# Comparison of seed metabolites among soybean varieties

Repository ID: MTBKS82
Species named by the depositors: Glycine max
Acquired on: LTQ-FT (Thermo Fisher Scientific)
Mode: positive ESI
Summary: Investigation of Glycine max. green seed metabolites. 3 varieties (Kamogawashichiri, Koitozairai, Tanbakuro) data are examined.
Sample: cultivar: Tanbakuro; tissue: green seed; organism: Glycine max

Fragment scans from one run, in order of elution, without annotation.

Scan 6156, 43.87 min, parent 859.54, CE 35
strong (>30%): 599.50
medium (5-30%): 600.77

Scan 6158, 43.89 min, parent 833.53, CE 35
strong (>30%): 573.42
medium (5-30%): 317.33
weak (<5%): 313.45

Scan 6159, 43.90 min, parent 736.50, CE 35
strong (>30%): 595.49 596.51

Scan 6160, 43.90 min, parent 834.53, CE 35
strong (>30%): 573.46
medium (5-30%): 317.28 574.61
weak (<5%): 313.35 318.42

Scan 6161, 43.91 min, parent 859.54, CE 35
strong (>30%): 599.54
medium (5-30%): 600.62

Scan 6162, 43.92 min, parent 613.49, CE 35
strong (>30%): 521.47 595.51 596.52
medium (5-30%): 335.41 337.30 397.17 398.36 399.29 448.11 449.36 450.32 451.43 475.46 489.36 503.32 504.43 522.55 539.45 540.51 543.57 557.77 577.62

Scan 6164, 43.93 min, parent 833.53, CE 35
strong (>30%): 573.47
medium (5-30%): 317.41
weak (<5%): 313.43

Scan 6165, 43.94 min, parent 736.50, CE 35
strong (>30%): 595.49 596.57

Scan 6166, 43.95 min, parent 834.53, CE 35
strong (>30%): 573.47
medium (5-30%): 317.37 574.62

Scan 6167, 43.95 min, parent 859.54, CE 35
strong (>30%): 599.47
medium (5-30%): 600.56

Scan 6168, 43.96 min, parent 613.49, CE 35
strong (>30%): 521.54 595.51
medium (5-30%): 279.40 333.42 335.37 337.27 397.50 399.37 437.34 449.21 450.35 451.56 489.57 503.46 515.42 517.53 522.48 529.55 539.47 543.55 557.67 596.56

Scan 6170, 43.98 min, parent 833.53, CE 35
strong (>30%): 573.43
medium (5-30%): 317.26
weak (<5%): 313.42
